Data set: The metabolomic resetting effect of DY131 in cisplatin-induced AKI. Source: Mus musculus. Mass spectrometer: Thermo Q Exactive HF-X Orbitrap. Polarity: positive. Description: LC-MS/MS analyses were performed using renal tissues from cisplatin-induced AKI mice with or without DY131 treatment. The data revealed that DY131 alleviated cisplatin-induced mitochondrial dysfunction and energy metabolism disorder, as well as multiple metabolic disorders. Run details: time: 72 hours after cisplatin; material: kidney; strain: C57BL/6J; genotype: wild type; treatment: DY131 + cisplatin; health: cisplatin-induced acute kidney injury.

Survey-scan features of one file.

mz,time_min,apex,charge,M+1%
315.1,4.24,6.2e4,-,-
599.7,4.24,4.4e4,-,-
154.0,4.24,3.9e4,-,-
690.1,4.24,3.1e4,-,-
595.7,4.26,9.2e4,-,-
703.7,4.26,6.3e4,-,-
185.0,4.26,5.3e4,-,-
1002.6,4.26,5.3e4,-,-
571.3,4.26,5.0e4,-,-
593.3,4.26,4.0e4,-,-
203.1,4.26,3.6e4,-,-
180.1,4.28,4.1e4,-,-
209.1,4.28,3.3e4,-,-
674.7,4.29,1.6e5,-,-
175.0,4.29,1.1e5,-,-
718.8,4.29,7.1e4,-,-
193.1,4.29,2.7e4,-,-
702.4,4.29,2.5e4,-,-
645.4,4.31,3.6e5,-,-
674.4,4.31,1.9e5,1,25
758.6,4.31,1.7e5,-,-
660.4,4.31,1.4e5,-,-
496.3,4.31,1.4e5,-,-
689.1,4.31,1.1e5,-,-
810.6,4.31,8.1e4,-,-
230.1,4.31,7.7e4,-,-
786.6,4.31,6.4e4,-,-
704.4,4.31,5.9e4,-,-
733.4,4.31,4.3e4,-,-
734.6,4.31,3.6e4,-,-
162.1,4.32,1.3e5,-,-
980.6,4.32,9.1e4,-,-
259.1,4.32,6.7e4,-,-
256.2,4.32,4.8e4,-,-
719.1,4.32,4.1e4,-,-
109.1,4.32,3.3e4,-,-
673.0,4.32,3.0e4,-,-
660.1,4.34,2.5e5,-,-
184.1,4.34,1.7e5,-,-
570.3,4.34,1.7e5,-,-
660.7,4.34,8.2e4,-,-
981.1,4.34,7.9e4,-,-
234.0,4.34,7.5e4,-,-
150.0,4.34,5.3e4,-,-
733.1,4.34,4.2e4,-,-
195.0,4.34,3.9e4,-,-
236.1,4.34,3.3e4,-,-
266.1,4.36,2.2e5,-,-
487.2,4.36,2.2e5,1,28
160.1,4.36,1.6e5,-,-
282.0,4.36,9.7e4,-,-
263.1,4.36,9.2e4,-,-
157.1,4.36,7.5e4,-,-
479.3,4.36,5.4e4,-,-
1003.1,4.36,4.3e4,-,-
80.0,4.36,4.2e4,-,-
209.2,4.36,3.3e4,-,-
1003.6,4.36,3.2e4,-,-
703.8,4.37,8.8e4,1,31
704.1,4.37,8.5e4,-,-
544.3,4.37,5.3e4,-,-
299.1,4.37,5.2e4,-,-
702.8,4.37,2.2e4,-,-
198.1,4.37,1.7e4,-,-
303.1,4.39,1.6e5,-,-
174.1,4.39,1.3e5,-,-
662.3,4.39,7.3e4,-,-
646.3,4.39,5.8e4,-,-
197.0,4.39,4.2e4,-,-
1024.6,4.39,2.8e4,-,-
227.2,4.39,2.2e4,-,-
603.3,4.40,3.2e5,1,37
638.3,4.40,2.7e5,1,36
83.1,4.40,1.7e5,-,-
643.3,4.40,1.5e5,1,32
659.3,4.40,1.1e5,-,-
317.2,4.40,1.1e5,-,-
718.4,4.40,7.3e4,-,-
91.1,4.40,5.9e4,-,-
269.2,4.40,5.3e4,-,-
188.1,4.40,4.7e4,-,-
335.1,4.40,3.9e4,-,-
323.2,4.40,3.0e4,-,-
186.1,4.40,2.8e4,-,-
762.5,4.40,2.7e4,-,-
228.2,4.40,2.4e4,-,-
257.0,4.40,2.1e4,-,-
210.1,4.40,2.0e4,-,-
258.1,4.42,2.5e5,-,-
143.1,4.42,5.4e4,-,-
878.0,4.42,5.2e4,-,-
313.2,4.42,5.1e4,-,-
214.1,4.42,4.8e4,-,-
213.1,4.42,2.0e4,-,-
223.1,4.43,3.9e5,-,-
298.1,4.43,3.5e5,-,-
782.5,4.43,2.4e5,-,-
226.2,4.43,1.6e5,-,-
151.1,4.43,8.3e4,-,-
117.1,4.43,8.2e4,-,-
215.0,4.43,8.1e4,-,-
359.3,4.43,7.7e4,-,-
900.0,4.43,5.2e4,-,-
620.4,4.43,5.0e4,-,-
198.0,4.43,4.2e4,-,-
748.1,4.43,4.2e4,-,-
620.7,4.43,3.8e4,-,-
748.5,4.43,3.6e4,-,-
133.1,4.43,2.6e4,-,-
84.1,4.45,3.1e5,-,-
234.0,4.45,6.6e4,-,-
899.5,4.45,6.3e4,1,40
921.5,4.45,5.9e4,1,60
278.1,4.45,4.3e4,-,-
619.3,4.45,3.4e4,-,-
255.2,4.45,2.7e4,-,-
238.1,4.45,1.9e4,-,-
179.1,4.45,1.5e4,-,-
85.1,4.46,3.1e5,-,-
337.3,4.46,3.0e5,1,23
129.1,4.46,1.8e5,-,-
110.1,4.46,1.7e5,-,-
304.2,4.46,1.6e5,-,-
548.3,4.46,1.1e5,-,-
508.3,4.46,1.0e5,-,-
74.1,4.46,8.4e4,-,-
597.3,4.46,6.9e4,-,-
173.1,4.46,5.8e4,-,-
156.1,4.46,4.2e4,-,-
877.5,4.46,4.1e4,-,-
106.1,4.46,2.7e4,-,-
343.1,4.46,2.5e4,-,-
922.0,4.48,7.6e4,-,-
236.1,4.48,3.7e4,-,-
170.1,4.48,3.0e4,-,-
139.1,4.49,1.7e5,-,-
190.1,4.49,1.4e5,1,20
252.1,4.49,9.9e4,-,-
944.1,4.49,8.3e4,-,-
943.6,4.49,8.2e4,1,63
635.4,4.49,7.0e4,-,-
162.1,4.49,4.5e4,-,-
856.0,4.49,2.5e4,-,-
81.0,4.49,2.3e4,-,-
82.0,4.49,2.0e4,-,-
88.1,4.51,2.0e5,-,-
664.4,4.51,1.8e5,1,26
313.3,4.51,1.6e5,-,-
965.6,4.51,1.4e5,1,61
966.1,4.51,1.2e5,-,-
650.1,4.51,1.1e5,-,-
665.1,4.51,9.8e4,-,-
649.7,4.51,9.6e4,1,37
635.0,4.51,6.6e4,-,-
650.4,4.51,6.2e4,-,-
767.8,4.51,3.0e4,-,-
280.1,4.53,2.1e5,-,-
679.7,4.53,1.3e5,-,-
1010.1,4.53,1.2e5,1,30
988.1,4.53,1.1e5,1,32
987.6,4.53,1.0e5,1,82
302.1,4.53,7.0e4,-,-
234.1,4.53,6.8e4,-,-
781.8,4.53,4.3e4,-,-
164.1,4.53,2.0e4,-,-
524.3,4.54,2.8e5,1,29
694.1,4.54,2.8e5,-,-
693.7,4.54,2.7e5,1,28
810.6,4.54,2.2e5,-,-
679.1,4.54,2.0e5,-,-
760.6,4.54,2.0e5,1,47
679.4,4.54,2.0e5,-,-
818.6,4.54,1.9e5,1,46
694.4,4.54,1.8e5,-,-
786.6,4.54,1.5e5,-,-
664.7,4.54,1.5e5,-,-
621.3,4.54,1.3e5,-,-
1009.6,4.54,1.3e5,1,49
834.6,4.54,1.1e5,-,-
1032.1,4.54,1.1e5,1,32
1031.6,4.54,1.0e5,1,47
565.3,4.54,5.2e4,-,-
520.3,4.54,4.0e4,-,-
673.7,4.54,3.7e4,-,-
315.1,4.54,3.1e4,-,-
673.4,4.54,3.0e4,-,-
240.1,4.54,1.7e4,-,-
210.2,4.54,1.5e4,-,-
723.1,4.56,3.3e5,1,30
708.8,4.56,3.3e5,-,-
623.3,4.56,9.2e4,1,33
639.3,4.56,5.3e4,-,-
717.4,4.56,5.2e4,-,-
688.1,4.56,4.9e4,-,-
105.1,4.56,4.6e4,-,-
318.1,4.56,4.2e4,-,-
669.4,4.56,4.1e4,-,-
335.1,4.56,3.5e4,-,-
331.1,4.56,1.5e4,-,-
723.4,4.57,3.4e5,-,-
708.4,4.57,2.8e5,1,32
723.8,4.57,2.4e5,-,-
709.1,4.57,2.1e5,-,-
581.3,4.57,8.6e4,-,-
302.2,4.57,8.5e4,-,-
339.3,4.57,5.8e4,-,-
96.0,4.57,5.7e4,-,-
185.0,4.57,5.5e4,-,-
300.1,4.57,1.8e4,-,-
738.1,4.59,3.9e5,-,-
738.4,4.59,2.5e5,-,-
204.1,4.59,5.9e4,-,-
260.1,4.59,3.0e4,-,-
265.1,4.59,2.0e4,-,-
214.1,4.59,1.7e4,-,-
238.1,4.61,5.5e4,-,-
313.3,4.62,1.4e5,-,-
555.3,4.62,1.3e5,-,-
573.3,4.62,8.7e4,-,-
189.1,4.62,4.6e4,-,-
737.8,4.64,3.4e5,1,41
199.0,4.64,1.3e5,-,-
783.1,4.64,6.7e4,-,-
177.0,4.64,6.7e4,-,-
326.2,4.64,6.3e4,-,-
225.0,4.64,5.9e4,-,-
717.8,4.64,5.3e4,-,-
623.9,4.64,2.6e4,-,-
228.1,4.64,2.1e4,-,-
231.1,4.65,3.7e5,-,-
224.1,4.65,1.0e5,-,-
191.1,4.65,5.6e4,-,-
680.4,4.65,4.9e4,-,-
645.3,4.65,2.5e4,-,-
665.7,4.65,2.4e4,-,-
386.1,4.65,2.1e4,-,-
730.1,4.65,2.0e4,-,-
77.0,4.67,6.6e4,-,-
695.4,4.67,6.4e4,-,-
526.3,4.67,3.9e4,-,-
314.1,4.67,3.6e4,-,-
256.1,4.68,1.8e5,1,18
710.1,4.68,7.5e4,-,-
695.1,4.68,5.6e4,-,-
183.1,4.68,4.2e4,-,-
752.4,4.70,3.5e5,1,46
724.8,4.70,1.1e5,-,-
709.8,4.70,9.3e4,-,-
710.4,4.70,5.8e4,-,-
621.3,4.70,3.7e4,-,-
767.8,4.72,2.8e5,-,-
753.1,4.72,2.6e5,-,-
754.1,4.72,2.2e5,-,-
739.1,4.72,1.9e5,-,-
739.5,4.72,1.9e5,-,-
724.4,4.72,1.5e5,-,-
739.8,4.72,1.1e5,-,-
725.1,4.72,9.3e4,-,-
288.1,4.72,7.1e4,-,-
201.0,4.72,5.5e4,-,-
283.1,4.72,5.2e4,-,-
194.1,4.72,5.0e4,-,-
359.1,4.72,4.3e4,-,-
781.8,4.73,3.8e5,1,45
768.5,4.73,3.2e5,-,-
107.0,4.73,3.1e5,-,-
149.1,4.73,2.5e5,-,-
768.8,4.73,2.4e5,-,-
131.0,4.73,2.4e5,-,-
91.1,4.73,1.9e5,-,-
754.5,4.73,1.3e5,-,-
399.1,4.73,1.0e5,-,-
446.2,4.73,1.0e5,-,-
264.1,4.73,9.3e4,-,-
668.1,4.73,8.3e4,-,-
305.1,4.73,4.9e4,-,-
776.1,4.73,4.7e4,-,-
200.0,4.73,4.6e4,-,-
161.1,4.73,4.5e4,-,-
613.1,4.73,3.5e4,-,-
612.9,4.73,3.2e4,-,-
783.5,4.75,3.8e5,-,-
798.2,4.75,3.7e5,-,-
811.8,4.75,3.5e5,1,69
825.8,4.75,3.5e5,1,49
855.2,4.75,2.7e5,-,-
798.5,4.75,2.6e5,-,-
298.1,4.75,2.5e5,-,-
769.1,4.75,2.0e5,-,-
884.9,4.75,1.9e5,-,-
783.8,4.75,1.7e5,-,-
226.2,4.75,1.4e5,-,-
490.3,4.75,1.2e5,-,-
163.1,4.75,1.2e5,-,-
899.2,4.75,1.1e5,-,-
172.1,4.75,1.0e5,-,-
578.4,4.75,8.8e4,-,-
388.0,4.75,8.2e4,-,-
148.1,4.75,7.2e4,-,-
95.1,4.75,5.5e4,-,-
646.4,4.75,4.9e4,-,-
826.5,4.76,3.3e5,1,68
841.2,4.76,3.0e5,-,-
158.1,4.76,1.5e5,-,-
841.5,4.76,1.3e5,1,75
884.5,4.76,1.3e5,-,-
657.1,4.76,1.0e5,-,-
98.1,4.76,8.2e4,-,-
913.9,4.76,6.8e4,-,-
645.9,4.76,5.8e4,-,-
567.2,4.78,3.9e5,-,-
870.2,4.78,3.3e5,-,-
146.1,4.78,2.1e5,-,-
159.1,4.78,2.0e5,-,-
229.2,4.78,1.7e5,-,-
869.9,4.78,1.7e5,1,61
690.2,4.78,6.9e4,-,-
679.9,4.78,6.2e4,-,-
855.8,4.79,3.9e5,1,53
589.2,4.79,3.6e5,-,-
855.5,4.79,2.8e5,1,69
856.2,4.79,1.4e5,-,-
635.1,4.79,5.1e4,-,-
236.1,4.79,4.7e4,-,-
140.0,4.81,1.6e5,-,-
870.5,4.81,1.6e5,-,-
324.0,4.81,1.1e5,-,-
885.2,4.84,1.8e5,-,-
88.1,4.88,1.4e5,-,-
171.1,4.93,1.3e5,-,-
306.1,4.96,2.0e5,-,-
176.1,4.96,1.7e5,-,-
247.2,4.97,3.6e5,-,-
276.2,4.97,2.8e5,-,-
152.1,4.97,1.3e5,-,-
293.1,4.97,7.5e4,-,-
173.1,4.99,3.3e5,-,-
89.0,4.99,2.2e5,-,-
271.1,4.99,1.9e5,-,-
342.2,4.99,1.6e5,-,-
255.1,4.99,1.3e5,-,-
90.1,4.99,8.9e4,-,-
225.0,4.99,7.6e4,-,-
202.1,5.00,2.2e5,-,-
185.0,5.00,9.8e4,-,-
252.1,5.00,4.6e4,-,-
323.0,5.02,7.0e4,-,-
228.1,5.02,4.2e4,-,-
117.1,5.04,2.7e5,-,-
195.0,5.04,7.5e4,-,-
177.1,5.04,4.2e4,-,-
239.1,5.05,1.1e5,-,-
962.6,5.05,5.1e4,-,-
933.9,5.05,4.5e4,-,-
279.0,5.05,3.1e4,-,-
200.1,5.07,1.3e5,-,-
125.1,5.07,7.7e4,-,-
237.1,5.07,7.4e4,-,-
948.2,5.07,5.9e4,-,-
977.9,5.07,5.7e4,-,-
70.1,5.07,4.4e4,-,-
226.2,5.08,8.5e4,-,-
144.1,5.08,7.6e4,-,-
339.0,5.08,7.3e4,-,-
341.2,5.08,6.5e4,-,-
992.2,5.08,5.7e4,1,62
977.2,5.08,5.1e4,1,86
962.9,5.08,4.8e4,-,-
948.6,5.08,4.0e4,-,-
1007.6,5.08,3.7e4,-,-
782.7,5.08,3.5e4,-,-
178.1,5.08,2.5e4,-,-
112.1,5.10,2.7e5,-,-
97.1,5.10,8.1e4,-,-
792.7,5.10,6.2e4,-,-
1021.6,5.10,6.1e4,-,-
992.6,5.10,5.4e4,-,-
1035.9,5.10,4.5e4,-,-
991.9,5.10,4.5e4,1,79
1007.3,5.10,4.3e4,-,-
964.6,5.10,3.0e4,-,-
189.1,5.11,9.6e4,-,-
115.1,5.11,4.6e4,-,-
935.2,5.11,4.1e4,-,-
1006.6,5.11,3.7e4,-,-
1021.3,5.11,3.6e4,1,84
194.1,5.11,3.5e4,-,-
781.5,5.11,3.1e4,-,-
771.6,5.11,2.7e4,-,-
138.1,5.13,2.3e5,-,-
83.1,5.13,1.2e5,-,-
977.6,5.13,7.7e4,1,45
1006.9,5.13,4.7e4,-,-
1036.6,5.13,4.5e4,-,-
949.6,5.13,4.4e4,-,-
979.2,5.13,4.2e4,-,-
1036.3,5.13,4.1e4,-,-
949.9,5.13,3.0e4,-,-
793.3,5.13,3.0e4,-,-
419.3,5.13,2.4e4,-,-
